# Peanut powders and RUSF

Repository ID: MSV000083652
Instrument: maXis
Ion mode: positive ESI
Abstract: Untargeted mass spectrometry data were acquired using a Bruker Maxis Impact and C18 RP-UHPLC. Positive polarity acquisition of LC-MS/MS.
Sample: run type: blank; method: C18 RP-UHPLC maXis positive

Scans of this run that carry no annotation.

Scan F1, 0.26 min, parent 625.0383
393.9698 / 0.033 | 455.9889 / 0.027 | 475.9940 / 0.030 | 477.9891 / 0.053 | 540.0060 / 0.130 | 558.0174 / 0.047 | 622.0287 / 1.000 | 623.0316 / 0.181

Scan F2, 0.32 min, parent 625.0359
393.9711 / 0.030 | 475.9937 / 0.024 | 477.9886 / 0.044 | 540.0054 / 0.117 | 558.0173 / 0.039 | 622.0287 / 1.000 | 623.0319 / 0.190

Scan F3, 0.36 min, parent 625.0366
393.9696 / 0.028 | 455.9863 / 0.024 | 475.9937 / 0.025 | 477.9889 / 0.047 | 540.0060 / 0.117 | 558.0157 / 0.038 | 622.0286 / 1.000 | 623.0319 / 0.189

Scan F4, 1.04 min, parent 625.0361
393.9700 / 0.026 | 455.9863 / 0.024 | 475.9935 / 0.029 | 477.9892 / 0.050 | 540.0059 / 0.120 | 558.0172 / 0.038 | 622.0285 / 1.000 | 623.0312 / 0.177

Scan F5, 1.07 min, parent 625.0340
393.9709 / 0.027 | 455.9875 / 0.022 | 475.9946 / 0.024 | 477.9885 / 0.042 | 540.0060 / 0.122 | 558.0159 / 0.035 | 622.0292 / 1.000 | 623.0319 / 0.178

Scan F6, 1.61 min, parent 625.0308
393.9709 / 0.023 | 475.9924 / 0.020 | 477.9885 / 0.037 | 540.0056 / 0.115 | 558.0181 / 0.035 | 622.0289 / 1.000 | 623.0321 / 0.176

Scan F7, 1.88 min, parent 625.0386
393.9696 / 0.026 | 455.9857 / 0.023 | 475.9950 / 0.026 | 477.9897 / 0.042 | 540.0059 / 0.119 | 558.0158 / 0.035 | 622.0286 / 1.000 | 623.0311 / 0.174

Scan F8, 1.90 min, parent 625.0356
393.9693 / 0.025 | 455.9872 / 0.022 | 475.9942 / 0.027 | 477.9890 / 0.045 | 540.0059 / 0.117 | 558.0170 / 0.040 | 622.0285 / 1.000 | 623.0321 / 0.184

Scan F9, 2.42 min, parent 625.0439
393.9702 / 0.028 | 455.9875 / 0.025 | 475.9939 / 0.025 | 477.9890 / 0.043 | 540.0057 / 0.112 | 558.0162 / 0.038 | 622.0285 / 1.000 | 623.0311 / 0.182

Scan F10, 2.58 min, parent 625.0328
393.9709 / 0.023 | 455.9870 / 0.021 | 475.9922 / 0.022 | 477.9891 / 0.044 | 540.0064 / 0.113 | 558.0159 / 0.038 | 622.0287 / 1.000 | 623.0316 / 0.187

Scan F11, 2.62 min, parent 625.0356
393.9682 / 0.025 | 455.9861 / 0.023 | 475.9949 / 0.021 | 477.9867 / 0.038 | 540.0062 / 0.116 | 558.0163 / 0.035 | 622.0287 / 1.000 | 623.0320 / 0.172

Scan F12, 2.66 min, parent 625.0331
393.9687 / 0.029 | 455.9883 / 0.022 | 475.9930 / 0.024 | 477.9896 / 0.042 | 540.0057 / 0.116 | 558.0184 / 0.039 | 622.0284 / 1.000 | 623.0317 / 0.186

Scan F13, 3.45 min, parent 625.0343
393.9707 / 0.024 | 455.9866 / 0.024 | 475.9935 / 0.023 | 477.9889 / 0.045 | 540.0061 / 0.116 | 558.0170 / 0.033 | 622.0289 / 1.000 | 623.0303 / 0.178

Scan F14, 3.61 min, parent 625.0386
393.9706 / 0.029 | 455.9875 / 0.024 | 475.9956 / 0.022 | 477.9906 / 0.049 | 540.0065 / 0.120 | 558.0166 / 0.039 | 622.0287 / 1.000 | 623.0316 / 0.199

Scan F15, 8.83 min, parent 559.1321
90.9736 / 0.029 | 128.9532 / 0.086 | 201.1087 / 0.046 | 301.2147 / 0.115 | 559.1305 / 1.000

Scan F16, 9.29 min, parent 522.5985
200.9511 / 0.059 | 252.8722 / 0.079 | 522.5960 / 1.000

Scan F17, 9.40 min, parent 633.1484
80.9481 / 0.039 | 224.0617 / 0.033 | 226.9491 / 0.057 | 283.2601 / 0.030 | 311.2932 / 0.038 | 356.0774 / 0.028 | 357.0789 / 0.027 | 631.4790 / 0.030 | 633.1492 / 1.000

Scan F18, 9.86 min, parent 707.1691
90.9756 / 0.056 | 179.1027 / 0.069 | 181.0815 / 0.085 | 184.8804 / 0.056 | 200.9520 / 0.117 | 226.9518 / 0.086 | 705.3280 / 0.056 | 705.4830 / 0.068 | 707.1700 / 1.000

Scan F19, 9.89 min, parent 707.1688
184.8860 / 0.024 | 200.9499 / 0.063 | 226.9515 / 0.037 | 242.8398 / 0.018 | 357.0690 / 0.023 | 707.1672 / 1.000

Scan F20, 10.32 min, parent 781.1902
123.0402 / 0.054 | 216.9221 / 0.112 | 226.9493 / 0.079 | 294.9387 / 0.062 | 779.4199 / 0.045 | 781.1887 / 1.000

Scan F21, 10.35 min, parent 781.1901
128.9532 / 0.032 | 184.0721 / 0.027 | 184.8861 / 0.043 | 216.9211 / 0.040 | 218.9256 / 0.028 | 223.0595 / 0.038 | 299.0785 / 0.027 | 302.9601 / 0.028 | 357.0692 / 0.027 | 781.1880 / 1.000

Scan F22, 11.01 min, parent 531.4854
90.9766 / 0.059 | 123.0423 / 0.014 | 132.9856 / 0.014 | 158.9628 / 0.138 | 175.0367 / 0.019 | 181.0908 / 0.017 | 184.8841 / 0.018 | 226.9489 / 0.103 | 324.7824 / 0.014 | 529.3810 / 0.021
531.4854 / 1.000

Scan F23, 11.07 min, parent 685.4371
90.9746 / 0.075 | 123.0417 / 0.049 | 158.9617 / 0.124 | 193.0837 / 0.065 | 200.9566 / 0.060 | 216.9223 / 0.226 | 218.9178 / 0.068 | 226.9494 / 0.493 | 243.9387 / 0.065 | 683.4283 / 0.059
685.4377 / 1.000

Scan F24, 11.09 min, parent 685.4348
123.0413 / 0.070 | 158.9645 / 0.121 | 175.9514 / 0.095 | 216.9211 / 0.211 | 218.9169 / 0.123 | 221.1100 / 0.058 | 226.9499 / 0.404 | 248.8811 / 0.086 | 683.4050 / 0.068 | 683.4424 / 0.110
685.4329 / 1.000

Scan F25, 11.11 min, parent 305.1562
249.1073 / 0.123 | 303.1375 / 0.106 | 305.1566 / 1.000

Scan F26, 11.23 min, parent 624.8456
216.9212 / 0.029 | 226.9491 / 0.034 | 540.0031 / 0.104 | 558.0139 / 0.025 | 622.0280 / 1.000 | 623.0315 / 0.163

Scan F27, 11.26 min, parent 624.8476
158.9639 / 0.038 | 216.9213 / 0.029 | 226.9499 / 0.045 | 475.9890 / 0.023 | 477.9854 / 0.032 | 540.0059 / 0.101 | 558.0176 / 0.023 | 622.0289 / 1.000 | 623.0331 / 0.181

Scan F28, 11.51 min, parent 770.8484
90.9755 / 0.084 | 107.9645 / 0.032 | 123.0392 / 0.044 | 158.9629 / 0.219 | 200.9539 / 0.033 | 216.9191 / 0.040 | 218.9207 / 0.083 | 226.9505 / 1.000 | 227.9536 / 0.062 | 294.9376 / 0.053
336.9138 / 0.041 | 362.9276 / 0.228 | 430.9143 / 0.106

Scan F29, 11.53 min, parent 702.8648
90.9760 / 0.082 | 158.9632 / 0.223 | 200.9499 / 0.086 | 216.9239 / 0.032 | 226.9504 / 1.000 | 227.9534 / 0.039 | 228.9601 / 0.030 | 243.9364 / 0.041 | 294.9366 / 0.083 | 295.9398 / 0.029
362.9254 / 0.142 | 430.9085 / 0.089

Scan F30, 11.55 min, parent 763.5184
90.9738 / 0.061 | 101.0701 / 1.000 | 102.0730 / 0.077 | 119.0070 / 0.042 | 123.0414 / 0.052 | 158.9641 / 0.163 | 200.9509 / 0.153 | 216.9211 / 0.253 | 218.9155 / 0.113 | 226.9495 / 0.606
227.9494 / 0.043 | 294.9447 / 0.042 | 336.9252 / 0.049 | 352.8964 / 0.127 | 354.8890 / 0.057 | 362.9219 / 0.088 | 420.8794 / 0.086 | 760.5530 / 0.047

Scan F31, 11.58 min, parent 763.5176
80.9462 / 0.031 | 101.0696 / 1.000 | 102.0708 / 0.045 | 158.9625 / 0.154 | 200.9495 / 0.049 | 216.9210 / 0.179 | 218.9196 / 0.072 | 226.9514 / 0.458 | 294.9358 / 0.030 | 352.8954 / 0.069
420.8842 / 0.042 | 430.9110 / 0.050

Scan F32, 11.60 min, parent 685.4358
226.9495 / 0.005 | 685.4355 / 1.000

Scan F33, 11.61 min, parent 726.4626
685.4354 / 1.000 | 686.4383 / 0.478 | 687.4424 / 0.106

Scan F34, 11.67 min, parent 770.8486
80.9472 / 0.032 | 132.9837 / 0.025 | 158.9620 / 0.131 | 200.9535 / 0.061 | 216.9189 / 0.061 | 226.9497 / 1.000 | 227.9531 / 0.089 | 237.1091 / 0.026 | 243.9441 / 0.026 | 294.9391 / 0.029
362.9239 / 0.180 | 430.9109 / 0.086

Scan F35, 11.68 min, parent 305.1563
91.0540 / 0.055 | 303.1351 / 0.139 | 305.1558 / 1.000

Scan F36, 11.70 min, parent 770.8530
90.9764 / 0.061 | 140.0680 / 0.045 | 158.9615 / 0.253 | 159.9657 / 0.036 | 197.0840 / 0.037 | 200.9500 / 0.090 | 216.9225 / 0.069 | 226.9499 / 1.000 | 227.9543 / 0.072 | 294.9349 / 0.137
296.9948 / 0.029 | 362.9235 / 0.167 | 430.9138 / 0.140

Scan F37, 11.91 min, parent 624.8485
90.9757 / 0.033 | 158.9617 / 0.038 | 200.9527 / 0.035 | 216.9220 / 0.071 | 226.9508 / 0.111 | 477.9878 / 0.046 | 540.0066 / 0.093 | 558.0146 / 0.041 | 622.0287 / 1.000 | 623.0312 / 0.160

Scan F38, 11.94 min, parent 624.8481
158.9625 / 0.072 | 200.9509 / 0.059 | 216.9210 / 0.067 | 226.9498 / 0.089 | 393.9690 / 0.038 | 455.9836 / 0.024 | 477.9866 / 0.045 | 540.0035 / 0.120 | 558.0146 / 0.043 | 622.0287 / 1.000
623.0290 / 0.172

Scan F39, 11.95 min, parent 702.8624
90.9752 / 0.039 | 158.9631 / 0.221 | 226.9496 / 1.000 | 227.9517 / 0.028 | 228.9561 / 0.022 | 294.9372 / 0.045 | 362.9240 / 0.127 | 430.9150 / 0.046

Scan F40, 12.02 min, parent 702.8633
90.9766 / 0.068 | 158.9628 / 0.246 | 181.0835 / 0.022 | 200.9502 / 0.034 | 216.9210 / 0.020 | 226.9506 / 1.000 | 253.1044 / 0.020 | 294.9362 / 0.055 | 362.9249 / 0.117 | 430.9108 / 0.052
700.6337 / 0.022

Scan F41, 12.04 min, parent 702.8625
90.9749 / 0.064 | 158.9630 / 0.271 | 200.9489 / 0.025 | 216.9235 / 0.027 | 226.9496 / 1.000 | 227.9559 / 0.039 | 294.9399 / 0.032 | 362.9259 / 0.167 | 430.9162 / 0.072 | 700.6346 / 0.024

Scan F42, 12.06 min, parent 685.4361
90.9762 / 0.017 | 140.0665 / 0.017 | 158.9621 / 0.047 | 200.9531 / 0.017 | 216.9212 / 0.021 | 218.9185 / 0.014 | 226.9496 / 0.118 | 237.1103 / 0.012 | 243.9413 / 0.022 | 343.2169 / 0.012
411.1712 / 0.012 | 683.4284 / 0.011 | 685.4352 / 1.000

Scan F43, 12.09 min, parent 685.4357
90.9777 / 0.028 | 158.9627 / 0.053 | 216.9179 / 0.033 | 226.9496 / 0.115 | 243.9395 / 0.020 | 253.1196 / 0.013 | 343.2220 / 0.013 | 682.5168 / 0.013 | 683.4397 / 0.029 | 685.4364 / 1.000

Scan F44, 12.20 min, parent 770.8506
90.9757 / 0.042 | 158.9624 / 0.215 | 200.9507 / 0.031 | 216.9271 / 0.025 | 226.9503 / 1.000 | 243.9449 / 0.023 | 294.9383 / 0.057 | 362.9262 / 0.175 | 430.9161 / 0.130 | 498.8967 / 0.022

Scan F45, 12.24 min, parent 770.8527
90.9748 / 0.032 | 158.9637 / 0.129 | 200.9528 / 0.025 | 226.9503 / 1.000 | 227.9521 / 0.027 | 294.9425 / 0.080 | 362.9253 / 0.203 | 430.9098 / 0.119

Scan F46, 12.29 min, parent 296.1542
90.9761 / 1.000 | 158.9634 / 0.408 | 162.9994 / 0.054 | 179.0665 / 0.189 | 195.1004 / 0.043 | 226.9510 / 0.068 | 237.1087 / 0.154 | 238.1147 / 0.054

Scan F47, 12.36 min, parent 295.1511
90.9756 / 1.000 | 158.9626 / 0.276 | 179.0641 / 0.101 | 195.0958 / 0.098 | 226.9500 / 0.054 | 235.0931 / 0.069 | 235.1259 / 0.039 | 237.1090 / 0.205 | 293.1407 / 0.048

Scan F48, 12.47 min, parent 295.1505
90.9756 / 1.000 | 158.9627 / 0.226 | 179.0660 / 0.197 | 226.9484 / 0.099 | 235.0935 / 0.051 | 237.1082 / 0.154

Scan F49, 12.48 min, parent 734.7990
90.9768 / 0.140 | 158.9624 / 0.347 | 200.9490 / 0.054 | 209.0743 / 0.044 | 226.9503 / 1.000 | 294.9381 / 0.049 | 362.9225 / 0.086 | 430.9056 / 0.069 | 731.5466 / 0.046

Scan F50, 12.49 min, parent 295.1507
90.9759 / 1.000 | 123.0403 / 0.052 | 158.9616 / 0.393 | 179.0659 / 0.228 | 221.1101 / 0.049 | 226.9503 / 0.150 | 235.0920 / 0.096 | 237.1111 / 0.138 | 293.1722 / 0.046

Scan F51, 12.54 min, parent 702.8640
90.9752 / 0.055 | 158.9623 / 0.226 | 226.9503 / 1.000 | 227.9523 / 0.033 | 294.9361 / 0.070 | 362.9240 / 0.122 | 430.9110 / 0.030

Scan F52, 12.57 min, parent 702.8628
90.9760 / 0.096 | 158.9629 / 0.333 | 226.9501 / 1.000 | 227.9554 / 0.030 | 294.9364 / 0.053 | 362.9256 / 0.113 | 430.9117 / 0.055

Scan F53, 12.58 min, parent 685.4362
137.0563 / 0.017 | 158.9638 / 0.063 | 193.0848 / 0.018 | 195.0953 / 0.019 | 226.9507 / 0.083 | 235.1300 / 0.014 | 243.9415 / 0.018 | 267.1156 / 0.014 | 343.2242 / 0.025 | 683.4321 / 0.028
685.4355 / 1.000

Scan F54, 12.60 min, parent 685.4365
90.9762 / 0.039 | 137.0595 / 0.018 | 156.9548 / 0.019 | 158.9646 / 0.075 | 179.0655 / 0.016 | 226.9523 / 0.083 | 243.9415 / 0.019 | 253.1353 / 0.016 | 619.4351 / 0.021 | 683.4358 / 0.019
683.5940 / 0.018 | 685.4374 / 1.000

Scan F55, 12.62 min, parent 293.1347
90.9760 / 1.000 | 123.0439 / 0.048 | 158.9626 / 0.651 | 179.0679 / 0.097 | 226.9496 / 0.089 | 235.0951 / 0.105 | 237.1091 / 0.181 | 291.1544 / 0.065

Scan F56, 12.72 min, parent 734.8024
90.9760 / 0.137 | 158.9623 / 0.247 | 226.9505 / 1.000 | 256.9652 / 0.050 | 294.9370 / 0.138 | 311.9235 / 0.047 | 362.9196 / 0.071 | 430.9185 / 0.058 | 731.5217 / 0.048

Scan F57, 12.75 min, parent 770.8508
90.9755 / 0.063 | 158.9620 / 0.196 | 216.9210 / 0.023 | 226.9488 / 1.000 | 227.9515 / 0.053 | 294.9344 / 0.089 | 362.9243 / 0.231 | 430.9123 / 0.137

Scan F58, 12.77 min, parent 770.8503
90.9771 / 0.040 | 158.9643 / 0.171 | 226.9501 / 1.000 | 227.9507 / 0.030 | 294.9377 / 0.070 | 362.9261 / 0.237 | 430.9122 / 0.102 | 498.8953 / 0.033

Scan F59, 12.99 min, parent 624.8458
158.9627 / 0.048 | 200.9491 / 0.029 | 216.9216 / 0.036 | 226.9507 / 0.102 | 331.9528 / 0.022 | 477.9895 / 0.053 | 540.0046 / 0.113 | 558.0161 / 0.043 | 622.0283 / 1.000 | 623.0306 / 0.145

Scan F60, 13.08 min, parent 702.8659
90.9758 / 0.090 | 158.9622 / 0.290 | 184.8851 / 0.034 | 200.9505 / 0.114 | 216.9203 / 0.050 | 218.9224 / 0.082 | 226.9507 / 1.000 | 227.9545 / 0.071 | 243.9373 / 0.066 | 362.9245 / 0.120
363.9242 / 0.040 | 430.9167 / 0.033

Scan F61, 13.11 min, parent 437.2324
90.9736 / 0.030 | 123.0398 / 0.036 | 184.8870 / 0.199 | 185.8852 / 0.032 | 252.8744 / 0.032 | 371.1627 / 0.046 | 435.2188 / 0.109 | 437.2364 / 1.000

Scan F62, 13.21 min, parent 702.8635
90.9766 / 0.062 | 158.9625 / 0.302 | 226.9495 / 1.000 | 227.9531 / 0.042 | 228.9520 / 0.026 | 280.8934 / 0.067 | 291.9045 / 0.022 | 294.9359 / 0.056 | 362.9266 / 0.119 | 430.9105 / 0.076
